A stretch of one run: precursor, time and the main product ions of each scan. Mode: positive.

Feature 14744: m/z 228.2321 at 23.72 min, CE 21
>50% at m/z 228.2323.
15-50% at m/z 203.0853.
<15% at m/z 65.9628 82.0772 163.0646 164.8607 52.9707.

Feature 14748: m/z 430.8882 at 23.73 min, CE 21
>50% at m/z 158.9641 98.9844.
15-50% at m/z 361.0300 77.0104 110.1244.

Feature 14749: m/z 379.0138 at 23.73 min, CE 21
>50% at m/z 203.0854 379.0149.
15-50% at m/z 295.8468 342.7003 296.8884.

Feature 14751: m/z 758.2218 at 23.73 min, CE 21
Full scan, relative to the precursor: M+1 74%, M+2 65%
>50% at m/z 758.2220.
15-50% at m/z 299.0618 359.0291.
<15% at m/z 429.0894 415.0369 203.0853 355.0695 503.1069 281.0508 239.0949 149.0453 167.0557 221.0845 225.0438 341.0186 344.9769 572.9064 163.8490 467.8053 532.6592 597.3255 261.1817.

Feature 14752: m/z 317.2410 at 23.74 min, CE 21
>50% at m/z 102.1280.
15-50% at m/z 104.0593 136.9846 192.0806 309.0344 85.8906.

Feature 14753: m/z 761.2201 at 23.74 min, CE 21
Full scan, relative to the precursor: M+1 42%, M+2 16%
>50% at m/z 761.2204.
15-50% at m/z 184.0734.
<15% at m/z 355.0696 300.0631 302.0596 301.0603 417.0365 415.0384 258.2133 105.1120.

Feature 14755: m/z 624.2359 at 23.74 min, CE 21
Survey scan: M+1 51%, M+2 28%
>50% at m/z 624.2371.
15-50% at m/z 295.1028 221.0845 476.1024 239.0954 369.1209 301.8734 370.4351 318.8535 272.1195 113.1158 111.9001 142.1113.

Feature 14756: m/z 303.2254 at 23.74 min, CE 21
>50% at m/z 102.1278.
15-50% at m/z 213.9013 249.1886 65.9541 126.8528 261.1306.

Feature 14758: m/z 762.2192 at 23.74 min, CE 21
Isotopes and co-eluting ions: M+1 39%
>50% at m/z 762.2198.
15-50% at m/z 184.0733 207.1118 251.0676 233.0240 88.9704.

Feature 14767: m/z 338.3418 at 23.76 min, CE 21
>50% at m/z 338.3414.
<15% at m/z 116.0874 59.9793 160.0221 57.9025.

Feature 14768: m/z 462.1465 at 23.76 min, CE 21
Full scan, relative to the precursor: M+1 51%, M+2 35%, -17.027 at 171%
>50% at m/z 324.2828 440.2565 105.9147 320.1181 54.0228.

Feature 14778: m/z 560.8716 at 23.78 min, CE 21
>50% at m/z 203.0854.
15-50% at m/z 158.9640 243.8137 334.2980 104.0368 103.0752 107.0368 376.2039 111.9834 103.0486.

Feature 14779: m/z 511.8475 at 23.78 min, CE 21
>50% at m/z 203.0854.
15-50% at m/z 171.9219 58.0351 194.8096.

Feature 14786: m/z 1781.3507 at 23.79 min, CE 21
>50% at m/z 785.7977 1741.5203 192.1270 1635.6556 154.9385 217.4484.

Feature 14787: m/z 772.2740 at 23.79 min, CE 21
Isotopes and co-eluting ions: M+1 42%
>50% at m/z 772.2720 273.7439 369.1201 335.2966 94.0199 123.1160 376.9810 133.9499 539.4976 544.9957.

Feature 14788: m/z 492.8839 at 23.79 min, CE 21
>50% at m/z 102.1276.
15-50% at m/z 158.9639 492.8857.
<15% at m/z 220.9367 332.7946 91.0194 97.9615 235.9817 262.0933.

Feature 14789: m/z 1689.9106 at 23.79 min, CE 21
>50% at m/z 202.0897 641.6484 266.9886 917.2806 994.9951 600.1412 161.6628.

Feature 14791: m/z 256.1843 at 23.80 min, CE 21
>50% at m/z 256.1842.
<15% at m/z 194.0092 90.9764 80.9814 220.0149 221.8018 182.0934 154.8955 128.8855.

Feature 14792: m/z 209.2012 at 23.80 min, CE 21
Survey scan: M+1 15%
>50% at m/z 209.2012.
<15% at m/z 84.9930 182.1060 146.8673 99.9171 63.9603.

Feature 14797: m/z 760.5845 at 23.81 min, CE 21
>50% at m/z 202.0778 184.0739 760.5848 299.0620 281.0515.
15-50% at m/z 431.0848 505.1087 301.0598 300.0629 361.0278 417.0350 149.0450 203.0851 341.0181 226.0414 170.2224 225.0443 718.7507 357.0687 105.9799 504.1079 282.0521.

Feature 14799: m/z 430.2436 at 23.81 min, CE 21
>50% at m/z 202.0779.
15-50% at m/z 158.9642 98.9841 143.8345 404.3069 54.0089 105.1274.
<15% at m/z 69.0081 123.9649 68.9263 189.9860.

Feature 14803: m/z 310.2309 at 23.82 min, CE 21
>50% at m/z 310.2310 202.0776.
15-50% at m/z 207.1859 125.1073 203.0855 274.9312.
<15% at m/z 189.1548 278.3150 57.0389.

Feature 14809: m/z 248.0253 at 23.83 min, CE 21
>50% at m/z 248.0254 202.0780.
15-50% at m/z 174.9728 203.0843.
<15% at m/z 145.9462 75.9399 66.9536 143.1760 60.9339.

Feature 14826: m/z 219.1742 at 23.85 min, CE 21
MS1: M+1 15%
>50% at m/z 219.1742.
<15% at m/z 84.6255 93.1524 57.4545 99.3047 101.4855 189.4835 104.8524 115.4952.

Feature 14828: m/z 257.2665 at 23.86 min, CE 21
>50% at m/z 257.2670.
<15% at m/z 195.0119 196.0051 199.0601 247.1463 98.9416 169.1297 224.0189 184.1514 181.8445.

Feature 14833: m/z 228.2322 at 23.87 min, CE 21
>50% at m/z 228.2321.
<15% at m/z 56.1560 112.8776 82.3031 57.3615 152.7872 53.4711 84.2088.

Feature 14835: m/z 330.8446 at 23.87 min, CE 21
>50% at m/z 203.0854.
15-50% at m/z 330.8441 201.8209 121.9014 106.9391.
<15% at m/z 138.1811 267.0540.

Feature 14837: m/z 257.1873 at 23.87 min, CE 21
>50% at m/z 257.1877.
<15% at m/z 107.6812 100.0941 75.2711 112.7264.

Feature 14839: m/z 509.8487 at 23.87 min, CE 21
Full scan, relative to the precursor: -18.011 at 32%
>50% at m/z 203.0853.
<15% at m/z 277.8332 230.0101 273.9852 394.4750 290.1389.

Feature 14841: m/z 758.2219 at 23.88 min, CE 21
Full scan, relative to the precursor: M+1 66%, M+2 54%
>50% at m/z 758.2212.
15-50% at m/z 299.0615 355.0700 359.0288.
<15% at m/z 429.0889 503.1078 415.0362 281.0512 149.0448 239.0950 221.0841 225.0435 167.0555 344.9762 525.1611 131.8450 341.0177 144.0226 144.1036 216.9159 379.9204.

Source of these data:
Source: Homo sapiens; human cytomegalovirus
Instrument: Thermo Orbitrap Exploris 240
This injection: strain: primary human foreskin fibroblasts (HFF); treatment: HCMV infection with phosphonoacetic acid; method: positive mode, reversed phase C18; material: cultured primary fibroblast cells; time: 72 hours post infection; dose: 100 ug/mL
Study: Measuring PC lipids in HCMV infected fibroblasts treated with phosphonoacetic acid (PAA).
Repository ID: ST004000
